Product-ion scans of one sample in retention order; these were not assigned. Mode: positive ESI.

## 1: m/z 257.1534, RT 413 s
79.056 : 5
81.071 : 5
93.071 : 7
95.089 : 6
107.088 : 4
144.063 : 4
170.075 : 6
171.088 : 4
177.087 : 10
184.092 : 11
185.107 : 5
207.124 : 5
216.127 : 10
225.131 : 56
233.127 : 8
234.136 : 100
235.137 : 4
237.143 : 23
243.139 : 20
244.145 : 4
246.148 : 49
254.147 : 5
255.156 : 10

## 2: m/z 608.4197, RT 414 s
133.103 : 3
161.132 : 4
181.123 : 4
215.180 : 4
243.212 : 3
247.170 : 6
263.201 : 3
275.201 : 4
357.278 : 76
358.277 : 14
375.264 : 3
395.221 : 6
403.268 : 3
412.280 : 3
413.234 : 25
414.236 : 5
429.242 : 3
431.248 : 38
432.242 : 4
447.242 : 5
449.257 : 40
450.258 : 9
467.265 : 21
468.270 : 7
598.389 : 3
599.414 : 14
599.915 : 9
608.420 : 100

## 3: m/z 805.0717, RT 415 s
329.245 : 5
357.278 : 28
358.282 : 6
410.326 : 5
413.264 : 18
415.281 : 100
416.284 : 25
417.288 : 4
431.248 : 6
433.292 : 22
434.295 : 5
449.258 : 8
608.422 : 14
608.925 : 14

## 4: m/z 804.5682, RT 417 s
357.278 : 20
358.282 : 7
410.323 : 6
413.264 : 21
415.280 : 100
416.286 : 23
433.294 : 15
449.256 : 7
608.428 : 9
608.925 : 7
609.427 : 5

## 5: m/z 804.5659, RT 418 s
357.279 : 10
358.281 : 4
413.265 : 16
415.281 : 100
416.286 : 19
433.294 : 21
434.294 : 7
608.424 : 7
608.923 : 10

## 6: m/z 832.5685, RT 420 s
161.131 : 5
299.258 : 37
300.262 : 4
337.251 : 8
355.264 : 8
357.277 : 62
358.281 : 22
375.289 : 18
376.287 : 5
380.225 : 5
383.302 : 4
401.306 : 23
402.302 : 9
419.320 : 16
420.315 : 6
422.262 : 8
423.255 : 6
437.193 : 46
437.259 : 8
438.192 : 8
438.264 : 4
440.220 : 6
440.278 : 100
441.275 : 18
449.264 : 4
632.416 : 5
829.584 : 7
832.564 : 4

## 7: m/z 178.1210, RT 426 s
94.902 : 14
119.052 : 21
149.010 : 8
157.066 : 21
167.022 : 13
170.026 : 5
178.121 : 100

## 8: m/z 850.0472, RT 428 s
138.055 : 6
175.147 : 4
192.992 : 6
200.154 : 4
212.912 : 5
225.158 : 6
246.930 : 4
291.185 : 4
291.940 : 5
327.992 : 5
329.185 : 11
344.913 : 5
350.163 : 5
381.230 : 7
421.295 : 5
431.705 : 5
458.160 : 6
486.783 : 6
488.314 : 8
489.528 : 5
494.321 : 7
521.954 : 5
522.910 : 4
598.243 : 4
675.976 : 16
731.477 : 5
755.018 : 6
759.664 : 5
783.012 : 5
807.997 : 100
809.001 : 14
817.848 : 6
841.434 : 4
846.520 : 7
847.392 : 5
847.508 : 5

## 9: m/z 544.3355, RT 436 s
86.101 : 8
94.994 : 7
104.107 : 14
125.001 : 28
144.050 : 7
166.084 : 9
184.072 : 100
209.118 : 9
231.029 : 11
257.187 : 8
275.278 : 8
299.252 : 9
318.291 : 8
332.222 : 7
377.228 : 8
395.477 : 8
455.702 : 7
457.231 : 14
459.262 : 11
467.281 : 9
481.279 : 9
498.999 : 10
500.743 : 7
501.168 : 11
508.013 : 8
508.986 : 7
509.992 : 9
519.003 : 9
519.293 : 9
523.362 : 10
525.162 : 8
526.499 : 16
528.276 : 7
530.293 : 9
542.256 : 9
544.335 : 59

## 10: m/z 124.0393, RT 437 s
89.384 : 8
124.039 : 100

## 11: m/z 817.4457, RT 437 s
84.083 : 4
86.100 : 7
97.101 : 4
127.041 : 7
163.061 : 23
221.221 : 5
239.198 : 7
239.234 : 34
257.249 : 6
313.274 : 45
314.278 : 10
325.111 : 24
331.284 : 100
332.287 : 21
333.308 : 7
345.085 : 4
427.299 : 5
487.158 : 5
530.298 : 4
557.265 : 5
619.702 : 4
813.521 : 6
814.916 : 5
815.445 : 4

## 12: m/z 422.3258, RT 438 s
81.071 : 10
85.028 : 10
93.067 : 6
95.054 : 6
104.994 : 5
107.087 : 5
109.101 : 8
117.123 : 4
124.998 : 4
125.038 : 5
137.141 : 6
143.090 : 5
147.115 : 5
149.135 : 6
155.014 : 6
183.041 : 5
184.071 : 8
203.187 : 5
226.102 : 4
248.172 : 5
250.113 : 4
253.145 : 4
273.212 : 4
278.113 : 4
280.145 : 7
296.297 : 5
318.211 : 4
331.207 : 4
337.732 : 6
354.274 : 6
356.263 : 4
402.100 : 5
415.250 : 4
419.709 : 4
420.315 : 10
422.327 : 100

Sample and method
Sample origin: Mus musculus
MS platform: maXis
Sample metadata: health: Colon, NASH, obese; strain: C57Bl/6; method: reverse phase C18, ESI positive, maXis Impact HD; extract: ethanol-water (9:1); time: 11 months; material: feces; treatment: high-fat diet; antibiotics: none
Study: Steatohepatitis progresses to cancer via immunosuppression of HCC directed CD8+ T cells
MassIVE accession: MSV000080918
